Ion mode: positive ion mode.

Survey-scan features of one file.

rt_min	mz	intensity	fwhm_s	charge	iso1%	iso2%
4.96	579.149	2.2e1	3	-	-	-
4.97	147.045	6.8e0	5	-	-	-
4.98	677.108	6.1e0	3	-	-	-
4.99	347.083	3.6e1	4	-	-	-
4.99	802.245	1.3e1	4	-	-	-
5.00	102.038	1.0e1	4	-	-	-
5.01	184.979	1.6e1	4	-	-	-
5.02	186.960	6.0e1	7	-	-	-
5.02	113.966	3.8e1	17	-	-	-
5.02	129.044	1.3e1	9	-	-	-
5.05	114.978	1.0e1	7	-	-	-
5.06	158.001	3.2e1	10	-	-	-
5.06	145.942	1.5e1	5	-	-	-
5.07	159.968	2.2e1	2	-	-	-
5.07	112.015	3.6e1	12	-	-	-
5.09	102.015	1.4e1	4	-	-	-
5.10	126.965	5.1e0	7	-	-	-
5.11	145.949	1.1e1	5	-	-	-
5.12	110.018	3.5e1	16	-	-	-
5.13	141.963	6.5e1	4	-	-	-
5.16	157.996	2.4e1	4	-	-	-
5.16	241.897	1.0e1	5	-	-	-
5.17	112.016	3.0e1	3	-	-	-
5.19	128.954	3.8e1	6	-	-	-
5.19	140.954	4.6e0	6	-	-	-
5.23	113.970	5.2e1	7	-	-	-
5.23	112.019	3.4e1	4	-	-	-
5.23	100.513	1.2e1	5	-	-	-
5.23	112.965	9.8e0	4	-	-	-
5.25	111.981	6.2e0	4	-	-	-
5.25	165.058	5.1e0	5	-	-	-
5.26	891.191	6.4e1	4	-	-	-
5.26	115.966	1.2e1	6	-	-	-
5.27	130.006	1.5e1	5	-	-	-
5.28	141.961	5.5e1	3	-	-	-
5.29	113.963	2.7e1	4	-	-	-
5.29	593.086	2.2e1	6	-	-	-
5.30	139.018	1.5e1	7	-	-	-
5.30	564.149	1.1e1	3	-	-	-
5.31	1007.211	5.5e1	4	-	-	-
5.31	102.026	1.3e1	3	-	-	-
5.33	112.515	7.1e0	6	-	-	-
5.34	156.974	1.8e1	4	-	-	-
5.34	113.974	4.3e1	3	-	-	-
5.34	845.221	3.6e1	4	-	-	-
5.35	142.962	9.9e0	4	-	-	-
5.37	112.015	3.9e1	7	-	-	-
5.38	100.509	2.1e1	9	-	-	-
5.39	159.970	1.9e1	4	-	-	-
5.39	139.032	1.4e1	7	-	-	-
5.39	107.071	4.8e0	3	-	-	-
5.39	128.950	3.1e1	5	-	-	-
5.39	171.995	2.3e1	3	-	-	-
5.39	176.984	5.1e0	9	-	-	-
5.42	100.013	7.1e0	9	-	-	-
5.44	112.020	4.2e1	4	-	-	-
5.45	114.964	1.1e1	4	-	-	-
5.45	139.975	1.1e1	5	-	-	-
5.48	156.977	3.0e1	6	-	-	-
5.50	117.940	7.1e0	3	-	-	-
5.50	154.985	2.7e1	6	-	-	-
5.50	182.985	2.5e1	3	-	-	-
5.50	113.012	1.0e1	5	-	-	-
5.51	110.021	4.3e1	24	-	-	-
5.51	112.955	1.2e1	2	-	-	-
5.52	143.954	1.3e1	2	-	-	-
5.52	114.979	1.0e1	6	-	-	-
5.58	141.965	5.9e1	6	-	-	-
5.58	171.993	2.2e1	10	-	-	-
5.59	186.960	9.1e1	20	-	-	-
5.59	158.005	3.6e1	10	-	-	-
5.60	182.979	2.9e1	4	-	-	-
5.61	112.015	4.0e1	3	-	-	-
5.61	145.931	1.8e1	3	-	-	-
5.62	130.011	1.2e1	6	-	-	-
5.64	100.516	8.1e0	6	-	-	-
5.65	599.299	6.5e1	3	-	-	-
5.66	171.143	5.3e0	3	-	-	-
5.67	128.953	3.4e1	8	-	-	-
5.67	156.973	2.4e1	8	-	-	-
5.67	129.035	1.2e1	2	-	-	-
5.67	114.971	1.1e1	5	-	-	-
5.67	177.061	1.2e1	5	-	-	-
5.69	258.888	1.2e1	5	-	-	-
5.69	115.962	7.1e0	5	-	-	-
5.70	112.014	4.1e1	3	-	-	-
5.70	111.516	1.4e1	5	-	-	-
5.70	142.957	8.8e0	4	-	-	-
5.72	149.960	1.6e1	4	-	-	-
5.73	236.174	1.1e1	4	-	-	-
5.74	711.237	3.3e1	4	-	-	-
5.75	771.204	4.4e1	5	-	-	-
5.75	119.066	1.1e1	4	-	-	-
5.75	199.977	9.8e0	4	-	-	-
5.76	114.971	1.0e1	5	-	-	-
5.77	201.005	9.8e0	5	-	-	-
5.78	159.966	2.6e1	5	-	-	-
5.78	171.996	2.3e1	3	-	-	-
5.78	128.958	4.1e1	11	-	-	-
5.78	149.957	2.0e1	7	-	-	-
5.79	147.048	9.1e0	3	-	-	-
5.79	121.967	3.0e0	4	-	-	-
5.80	100.512	1.5e1	4	-	-	-
5.81	101.055	8.1e0	6	-	-	-
5.82	186.961	8.7e1	10	-	-	-
5.82	141.964	5.3e1	4	-	-	-
5.82	100.012	5.1e0	5	-	-	-
5.83	156.970	2.5e1	4	-	-	-
5.85	110.019	3.3e1	5	-	-	-
5.85	112.513	5.1e0	4	-	-	-
5.86	112.016	4.7e1	11	-	-	-
5.86	113.965	4.0e1	14	-	-	-
5.88	186.961	8.9e1	3	-	-	-
5.88	171.996	4.1e1	7	-	-	-
5.88	179.002	5.0e0	4	-	-	-
5.89	110.016	3.4e1	5	-	-	-
5.89	102.006	9.1e0	8	-	-	-
5.89	131.959	5.1e0	5	-	-	-
5.90	158.012	2.9e1	4	-	-	-
5.92	113.968	3.5e1	3	-	-	-
5.92	130.003	8.3e0	3	-	-	-
5.92	144.984	5.8e0	3	-	-	-
5.93	159.961	2.4e1	5	-	-	-
5.93	110.520	9.1e0	4	-	-	-
5.95	186.960	8.6e1	5	-	-	-
5.96	113.962	3.9e1	5	-	-	-
5.96	156.967	1.7e1	5	-	-	-
5.97	113.966	4.6e1	5	-	-	-
5.99	129.049	9.1e0	5	-	-	-
6.00	303.892	1.4e1	3	-	-	-
6.00	102.016	1.1e1	6	-	-	-
6.01	182.981	2.7e1	7	-	-	-
6.02	101.043	8.1e0	5	-	-	-
6.03	113.017	9.1e0	3	-	-	-
6.04	113.969	5.0e1	6	-	-	-
6.05	699.191	6.3e1	3	-	-	-
6.05	100.508	1.6e1	7	-	-	-
6.06	473.237	8.7e1	3	-	-	-
6.08	156.984	1.6e1	5	-	-	-
6.10	112.016	4.5e1	6	-	-	-
6.11	128.956	4.5e1	12	-	-	-
6.11	159.968	2.2e1	5	-	-	-
6.12	110.018	3.9e1	5	-	-	-
6.12	184.981	2.8e1	4	-	-	-
6.13	689.220	5.1e1	3	-	-	-
6.13	629.124	1.8e1	3	-	-	-
6.13	690.183	1.6e1	4	-	-	-
6.13	113.014	1.3e1	4	-	-	-
6.14	141.958	5.5e1	4	-	-	-
6.14	112.020	4.9e1	5	-	-	-
6.15	471.201	5.7e0	3	-	-	-
6.16	139.989	1.2e1	3	-	-	-
6.17	176.971	8.3e0	5	-	-	-
6.19	113.965	4.7e1	17	-	-	-
6.20	110.021	2.8e1	6	-	-	-
6.21	171.999	2.5e1	9	-	-	-
6.21	119.052	7.1e0	5	-	-	-
6.21	140.949	4.1e0	4	-	-	-
6.22	100.508	1.8e1	5	-	-	-
6.23	159.969	2.5e1	5	-	-	-
6.23	139.987	1.4e1	3	-	-	-
6.23	131.970	8.1e0	4	-	-	-
6.26	115.982	6.3e0	7	-	-	-
6.27	102.036	1.1e1	5	-	-	-
6.27	289.204	3.2e1	4	-	-	-
6.28	473.233	8.6e1	4	-	-	-
6.29	451.253	7.4e1	4	-	-	-
6.29	149.955	1.9e1	4	-	-	-
6.30	112.514	1.4e1	3	-	-	-
6.35	475.129	1.7e1	4	-	-	-
6.36	171.995	3.5e1	4	-	-	-
6.36	169.990	1.3e1	3	-	-	-
6.36	100.011	5.1e0	5	-	-	-
6.37	258.909	1.4e1	5	-	-	-
6.37	587.046	1.0e1	5	-	-	-
6.38	111.518	1.3e1	6	-	-	-
6.39	102.028	1.6e1	5	-	-	-
6.39	114.970	9.1e0	7	-	-	-
6.40	110.018	4.2e1	16	-	-	-
6.40	154.980	3.0e1	5	-	-	-
6.40	101.056	7.1e0	4	-	-	-
6.41	145.941	1.8e1	4	-	-	-
6.43	172.971	1.4e1	5	-	-	-
6.43	143.959	1.2e1	5	-	-	-
6.45	112.017	5.7e1	16	-	-	-
6.45	100.512	1.9e1	8	-	-	-
6.46	260.897	5.1e0	5	-	-	-
6.47	115.974	1.5e1	7	-	-	-
6.47	102.023	1.4e1	5	-	-	-
6.50	113.967	4.3e1	6	-	-	-
6.52	112.521	1.1e1	5	-	-	-
6.53	128.957	4.7e1	10	-	-	-
6.54	110.021	4.4e1	3	-	-	-
6.54	185.001	2.5e1	4	-	-	-
6.54	169.980	1.9e1	5	-	-	-
6.54	160.983	8.1e0	4	-	-	-
6.55	117.941	4.7e0	4	-	-	-
6.56	156.970	3.1e1	5	-	-	-
6.59	130.009	1.7e1	6	-	-	-
6.59	100.511	1.5e1	4	-	-	-
